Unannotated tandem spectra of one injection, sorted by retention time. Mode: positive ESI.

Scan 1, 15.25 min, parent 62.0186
[52.986, 1.0]
[59.967, 5.1]
[62.019, 100.0]

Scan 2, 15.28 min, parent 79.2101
[61.011, 34.3]
[62.019, 8.1]
[63.998, 100.0]

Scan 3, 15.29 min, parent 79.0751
[61.011, 34.7]
[62.019, 8.3]
[63.998, 100.0]

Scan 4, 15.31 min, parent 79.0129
[61.011, 33.9]
[62.019, 8.2]
[63.998, 100.0]

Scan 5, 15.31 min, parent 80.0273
[62.010, 8.2]
[62.014, 21.9]
[63.018, 1.7]
[63.022, 4.8]
[63.998, 35.5]
[64.997, 23.0]
[65.001, 29.2]
[80.025, 100.0]

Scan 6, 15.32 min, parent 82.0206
[64.010, 20.3]
[65.018, 4.8]
[65.994, 31.6]
[66.997, 24.8]
[82.021, 100.0]

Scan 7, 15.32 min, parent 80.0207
[53.039, 1.4]
[62.010, 8.1]
[62.014, 21.2]
[63.018, 1.8]
[63.022, 5.1]
[63.998, 33.9]
[64.997, 22.5]
[65.001, 28.3]
[80.021, 36.3]
[80.025, 100.0]

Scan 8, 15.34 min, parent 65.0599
[62.145, 100.0]

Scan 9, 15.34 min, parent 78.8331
[61.011, 34.7]
[62.019, 8.1]
[63.998, 100.0]

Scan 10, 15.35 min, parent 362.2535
[76.039, 48.3]
[92.057, 49.6]
[101.948, 38.3]
[251.202, 56.1]
[301.747, 40.2]
[330.197, 100.0]
[334.285, 40.1]
[337.369, 40.6]
[344.187, 77.7]
[349.146, 49.2]

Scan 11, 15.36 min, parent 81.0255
[63.007, 35.6]
[64.014, 8.6]
[65.994, 100.0]

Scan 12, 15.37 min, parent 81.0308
[63.007, 36.2]
[64.014, 8.4]
[65.994, 100.0]

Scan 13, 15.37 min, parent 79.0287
[61.011, 34.3]
[62.019, 8.4]
[63.998, 100.0]

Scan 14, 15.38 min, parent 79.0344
[61.011, 34.1]
[62.019, 8.1]
[63.998, 100.0]

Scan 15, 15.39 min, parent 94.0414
[53.039, 2.7]
[65.039, 2.2]
[66.047, 18.0]
[92.058, 1.3]
[94.042, 100.0]

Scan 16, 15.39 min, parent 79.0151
[61.011, 33.6]
[62.019, 8.6]
[63.998, 100.0]

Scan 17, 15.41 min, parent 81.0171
[63.007, 21.1]
[64.014, 5.0]
[65.994, 59.0]
[81.017, 100.0]

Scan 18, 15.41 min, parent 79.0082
[61.011, 33.3]
[62.019, 8.6]
[63.998, 100.0]

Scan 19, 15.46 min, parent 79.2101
[61.011, 33.6]
[62.019, 8.2]
[63.998, 100.0]

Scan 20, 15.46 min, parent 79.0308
[61.011, 35.2]
[62.019, 8.3]
[63.998, 100.0]

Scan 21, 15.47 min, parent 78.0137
[61.011, 14.8]
[62.990, 100.0]
[63.998, 34.7]
[78.014, 32.3]

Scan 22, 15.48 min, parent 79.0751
[61.011, 33.9]
[62.019, 8.5]
[63.998, 100.0]

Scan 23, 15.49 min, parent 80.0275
[62.010, 8.4]
[62.014, 21.9]
[63.018, 1.8]
[63.022, 4.7]
[63.998, 36.1]
[64.997, 23.1]
[65.001, 29.5]
[80.025, 100.0]

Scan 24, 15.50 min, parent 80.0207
[53.039, 1.5]
[62.010, 8.1]
[62.014, 22.0]
[63.018, 2.0]
[63.022, 5.1]
[63.998, 35.1]
[64.997, 23.8]
[65.001, 30.0]
[80.021, 36.4]
[80.025, 100.0]

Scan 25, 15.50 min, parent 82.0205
[64.010, 21.1]
[65.018, 4.2]
[65.994, 30.9]
[66.997, 25.2]
[82.021, 100.0]

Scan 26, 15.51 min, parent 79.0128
[61.011, 34.3]
[62.019, 8.4]
[63.998, 100.0]

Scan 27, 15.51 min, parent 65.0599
[52.400, 96.0]
[53.912, 93.4]
[54.305, 94.5]
[60.578, 100.0]
[60.880, 95.8]

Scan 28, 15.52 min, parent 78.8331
[61.011, 35.1]
[62.019, 8.2]
[63.998, 100.0]

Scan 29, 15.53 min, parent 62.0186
[59.967, 3.9]
[62.019, 100.0]

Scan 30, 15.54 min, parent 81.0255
[63.007, 35.6]
[64.014, 8.5]
[65.994, 100.0]

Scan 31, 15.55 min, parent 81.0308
[63.007, 36.4]
[64.014, 8.6]
[65.994, 100.0]

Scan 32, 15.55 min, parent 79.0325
[61.011, 34.3]
[62.019, 8.6]
[63.998, 100.0]

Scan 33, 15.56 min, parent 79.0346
[61.011, 33.5]
[62.019, 8.3]
[63.998, 100.0]

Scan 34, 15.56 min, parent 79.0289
[61.011, 33.5]
[62.019, 8.5]
[63.998, 100.0]

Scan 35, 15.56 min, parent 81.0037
[63.007, 36.1]
[64.014, 8.9]
[65.994, 100.0]

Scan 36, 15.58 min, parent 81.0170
[63.007, 20.1]
[64.014, 4.6]
[65.994, 57.1]
[81.017, 100.0]

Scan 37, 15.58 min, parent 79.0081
[61.011, 33.5]
[62.019, 8.5]
[63.998, 100.0]

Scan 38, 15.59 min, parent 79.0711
[61.011, 34.2]
[62.019, 8.3]
[63.998, 100.0]

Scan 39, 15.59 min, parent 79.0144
[61.011, 34.3]
[62.019, 8.8]
[63.998, 100.0]

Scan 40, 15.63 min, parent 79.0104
[61.011, 34.5]
[62.019, 8.2]
[63.998, 100.0]

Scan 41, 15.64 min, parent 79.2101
[61.011, 33.1]
[62.019, 8.0]
[63.998, 100.0]

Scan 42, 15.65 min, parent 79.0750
[61.011, 34.5]
[62.019, 8.3]
[63.998, 100.0]

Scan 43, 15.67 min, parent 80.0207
[53.039, 4.1]
[62.010, 22.8]
[62.014, 61.7]
[63.018, 4.5]
[63.022, 14.0]
[63.998, 100.0]
[64.997, 64.7]
[65.001, 83.5]
[80.021, 98.8]

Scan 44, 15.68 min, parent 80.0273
[53.039, 1.7]
[62.010, 8.2]
[62.014, 22.3]
[63.018, 1.8]
[63.022, 5.1]
[63.998, 34.6]
[64.997, 23.9]
[65.001, 28.5]
[80.025, 100.0]

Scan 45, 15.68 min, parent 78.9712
[61.011, 33.3]
[62.019, 8.4]
[63.998, 100.0]

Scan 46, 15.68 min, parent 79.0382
[61.011, 34.1]
[62.019, 8.7]
[63.998, 100.0]

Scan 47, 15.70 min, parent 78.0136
[61.011, 14.6]
[62.990, 100.0]
[63.998, 34.9]
[78.014, 33.6]

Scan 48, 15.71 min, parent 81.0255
[63.007, 36.3]
[64.014, 8.5]
[65.994, 100.0]

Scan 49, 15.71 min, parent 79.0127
[61.011, 34.4]
[62.019, 8.5]
[63.998, 100.0]

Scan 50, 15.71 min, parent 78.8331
[61.011, 34.0]
[62.019, 8.3]
[63.998, 100.0]

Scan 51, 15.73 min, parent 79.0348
[61.011, 34.4]
[62.019, 8.0]
[63.998, 100.0]

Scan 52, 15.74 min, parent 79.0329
[61.011, 33.8]
[62.019, 8.2]
[63.998, 100.0]

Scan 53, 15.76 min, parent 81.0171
[63.007, 21.3]
[64.014, 5.1]
[65.994, 59.0]
[81.017, 100.0]

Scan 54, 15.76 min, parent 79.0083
[61.011, 33.9]
[62.019, 8.6]
[63.998, 100.0]

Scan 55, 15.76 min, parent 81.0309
[63.007, 37.0]
[64.014, 8.4]
[65.994, 100.0]

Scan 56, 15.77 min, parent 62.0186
[54.936, 0.7]
[59.049, 0.8]
[59.967, 5.2]
[62.019, 100.0]

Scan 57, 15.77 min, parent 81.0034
[63.007, 35.1]
[64.014, 8.4]
[65.994, 100.0]

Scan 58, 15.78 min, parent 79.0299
[61.011, 33.6]
[62.019, 8.4]
[63.998, 100.0]

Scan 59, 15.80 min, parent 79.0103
[61.011, 34.7]
[62.019, 8.3]
[63.998, 100.0]

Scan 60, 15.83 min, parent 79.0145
[61.011, 34.7]
[62.019, 8.5]
[63.998, 100.0]

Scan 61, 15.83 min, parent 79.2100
[61.011, 33.9]
[62.019, 8.3]
[63.998, 100.0]

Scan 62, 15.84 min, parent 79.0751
[61.011, 33.8]
[62.019, 8.4]
[63.998, 100.0]

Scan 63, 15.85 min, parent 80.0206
[53.039, 4.4]
[62.010, 22.1]
[62.014, 60.5]
[63.018, 4.9]
[63.022, 12.8]
[63.998, 97.1]
[64.997, 62.4]
[65.001, 80.5]
[80.022, 100.0]

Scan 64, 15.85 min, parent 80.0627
[53.039, 4.2]
[62.010, 23.4]
[62.014, 61.8]
[63.018, 4.8]
[63.022, 14.1]
[63.998, 100.0]
[64.997, 66.7]
[65.001, 85.0]

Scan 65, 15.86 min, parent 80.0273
[53.039, 1.5]
[62.010, 8.0]
[62.014, 21.6]
[63.018, 1.9]
[63.022, 4.8]
[63.998, 35.2]
[64.997, 23.4]
[65.001, 28.9]
[80.025, 100.0]

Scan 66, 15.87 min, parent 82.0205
[64.010, 20.0]
[65.018, 4.3]
[65.994, 32.2]
[66.997, 26.3]
[82.021, 100.0]

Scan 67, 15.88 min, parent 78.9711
[61.011, 34.4]
[62.019, 8.5]
[63.998, 100.0]

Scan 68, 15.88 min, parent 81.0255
[63.007, 35.4]
[64.014, 8.8]
[65.994, 100.0]

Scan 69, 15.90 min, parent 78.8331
[61.011, 34.3]
[62.019, 8.2]
[63.998, 100.0]

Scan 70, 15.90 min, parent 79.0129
[61.011, 34.9]
[62.019, 8.4]
[63.998, 100.0]

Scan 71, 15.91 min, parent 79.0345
[61.011, 34.3]
[62.019, 8.6]
[63.998, 100.0]

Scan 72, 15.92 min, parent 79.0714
[61.011, 33.3]
[62.019, 8.1]
[63.998, 100.0]

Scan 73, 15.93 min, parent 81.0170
[63.007, 20.4]
[64.014, 5.2]
[65.994, 58.0]
[81.017, 100.0]

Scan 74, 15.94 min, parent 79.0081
[61.011, 33.9]
[62.019, 8.3]
[63.998, 100.0]

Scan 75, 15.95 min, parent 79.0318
[61.011, 33.7]
[62.019, 8.5]
[63.998, 100.0]

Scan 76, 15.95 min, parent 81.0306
[63.007, 36.8]
[64.014, 8.7]
[65.994, 100.0]

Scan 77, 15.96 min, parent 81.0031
[63.007, 36.1]
[64.014, 8.4]
[65.994, 100.0]

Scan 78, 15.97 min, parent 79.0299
[61.011, 33.8]
[62.019, 8.3]
[63.998, 100.0]

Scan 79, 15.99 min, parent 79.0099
[61.011, 34.2]
[62.019, 8.6]
[63.998, 100.0]

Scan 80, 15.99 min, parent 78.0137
[61.011, 14.5]
[62.990, 100.0]
[63.998, 34.0]
[78.014, 32.4]

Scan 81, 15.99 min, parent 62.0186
[59.967, 5.0]
[62.019, 100.0]

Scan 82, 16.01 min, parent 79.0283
[61.011, 34.2]
[62.019, 8.6]
[63.998, 100.0]

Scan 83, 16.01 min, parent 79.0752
[61.011, 33.4]
[62.019, 8.1]
[63.998, 100.0]

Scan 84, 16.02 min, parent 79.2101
[61.011, 34.5]
[62.019, 8.3]
[63.998, 100.0]

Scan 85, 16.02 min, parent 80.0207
[53.039, 4.8]
[62.010, 22.5]
[62.014, 60.8]
[63.018, 4.9]
[63.022, 13.5]
[63.998, 95.4]
[64.997, 64.2]
[65.001, 77.6]
[80.022, 100.0]

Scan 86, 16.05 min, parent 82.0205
[64.010, 20.4]
[65.018, 4.7]
[65.994, 32.3]
[66.997, 27.1]
[82.020, 100.0]

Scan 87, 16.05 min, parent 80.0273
[53.039, 1.6]
[62.010, 8.1]
[62.014, 22.2]
[63.018, 1.9]
[63.022, 5.1]
[63.998, 35.4]
[64.997, 23.1]
[65.001, 29.3]
[80.025, 100.0]

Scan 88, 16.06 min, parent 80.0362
[53.039, 4.4]
[62.010, 23.7]
[62.014, 63.8]
[63.018, 5.2]
[63.022, 13.7]
[63.998, 100.0]
[64.997, 68.5]
[65.001, 83.8]

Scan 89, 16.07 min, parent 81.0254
[63.007, 35.5]
[64.014, 8.6]
[65.994, 100.0]

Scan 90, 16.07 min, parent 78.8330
[61.011, 34.4]
[62.019, 8.5]
[63.998, 100.0]

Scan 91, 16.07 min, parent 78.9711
[61.011, 34.2]
[62.019, 8.6]
[63.998, 100.0]

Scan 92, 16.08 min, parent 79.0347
[61.011, 34.1]
[62.019, 8.1]
[63.998, 100.0]

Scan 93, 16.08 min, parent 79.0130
[61.011, 33.5]
[62.019, 8.3]
[63.998, 100.0]

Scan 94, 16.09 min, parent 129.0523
[59.049, 30.9]
[63.053, 32.6]
[69.070, 100.0]
[83.086, 43.7]
[84.081, 34.3]
[84.089, 40.4]
[86.097, 62.7]

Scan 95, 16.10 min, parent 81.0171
[63.007, 20.8]
[64.014, 5.0]
[65.994, 58.2]
[81.017, 100.0]

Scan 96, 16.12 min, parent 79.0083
[61.011, 34.1]
[62.019, 8.5]
[63.998, 100.0]

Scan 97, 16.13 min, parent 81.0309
[63.007, 35.6]
[64.014, 8.3]
[65.994, 100.0]

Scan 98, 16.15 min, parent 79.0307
[61.011, 33.2]
[62.019, 8.3]
[63.998, 100.0]

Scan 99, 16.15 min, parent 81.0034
[63.007, 36.5]
[64.014, 8.5]
[65.994, 100.0]

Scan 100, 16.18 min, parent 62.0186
[59.967, 8.4]
[62.019, 100.0]

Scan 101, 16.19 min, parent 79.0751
[61.011, 34.3]
[62.019, 8.4]
[63.998, 100.0]

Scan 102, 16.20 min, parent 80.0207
[53.039, 1.5]
[62.010, 8.0]
[62.014, 21.5]
[63.018, 1.8]
[63.022, 4.9]
[63.998, 34.9]
[64.997, 22.4]
[65.001, 29.4]
[80.022, 37.0]
[80.025, 100.0]

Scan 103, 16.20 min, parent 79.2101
[61.011, 34.0]
[62.019, 8.1]
[63.998, 100.0]

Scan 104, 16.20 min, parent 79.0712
[61.011, 34.3]
[62.019, 8.1]
[63.998, 100.0]

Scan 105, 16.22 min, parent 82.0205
[64.010, 20.3]
[65.018, 4.4]
[65.994, 29.6]
[66.997, 25.6]
[82.021, 100.0]

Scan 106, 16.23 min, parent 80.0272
[53.039, 1.5]
[62.010, 8.2]
[62.014, 21.9]
[63.018, 1.9]
[63.022, 5.1]
[63.998, 34.8]
[64.997, 24.3]
[65.001, 30.0]
[80.025, 100.0]

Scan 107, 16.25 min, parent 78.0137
[61.011, 15.1]
[62.990, 100.0]
[63.998, 35.6]
[78.014, 32.5]

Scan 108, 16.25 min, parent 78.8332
[61.011, 34.7]
[62.019, 8.4]
[63.998, 100.0]

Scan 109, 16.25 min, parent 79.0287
[61.011, 34.2]
[62.019, 8.6]
[63.998, 100.0]

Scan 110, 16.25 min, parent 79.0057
[61.011, 33.6]
[62.019, 8.2]
[63.998, 100.0]

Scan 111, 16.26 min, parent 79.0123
[61.011, 33.8]
[62.019, 8.7]
[63.998, 100.0]

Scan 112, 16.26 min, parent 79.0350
[61.011, 34.7]
[62.019, 8.6]
[63.998, 100.0]

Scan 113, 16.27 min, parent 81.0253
[63.007, 36.2]
[64.014, 8.6]
[65.994, 100.0]

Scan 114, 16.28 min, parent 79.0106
[61.011, 34.8]
[62.019, 8.5]
[63.998, 100.0]

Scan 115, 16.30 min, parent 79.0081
[61.011, 34.6]
[62.019, 8.8]
[63.998, 100.0]

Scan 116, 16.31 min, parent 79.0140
[61.011, 33.8]
[62.019, 8.0]
[63.998, 100.0]

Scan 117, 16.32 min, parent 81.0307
[63.007, 35.7]
[64.014, 8.4]
[65.994, 100.0]

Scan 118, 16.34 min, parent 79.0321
[61.011, 34.2]
[62.019, 8.2]
[63.998, 100.0]

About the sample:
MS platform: Q Exactive HF
Run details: method: LC-HRMS Q Exactive HF, positive mode; material: river surface water; setting: river, Luxembourg monitoring; extract: solid-phase extraction (HLB disk), acetonitrile/water 10:90
Title: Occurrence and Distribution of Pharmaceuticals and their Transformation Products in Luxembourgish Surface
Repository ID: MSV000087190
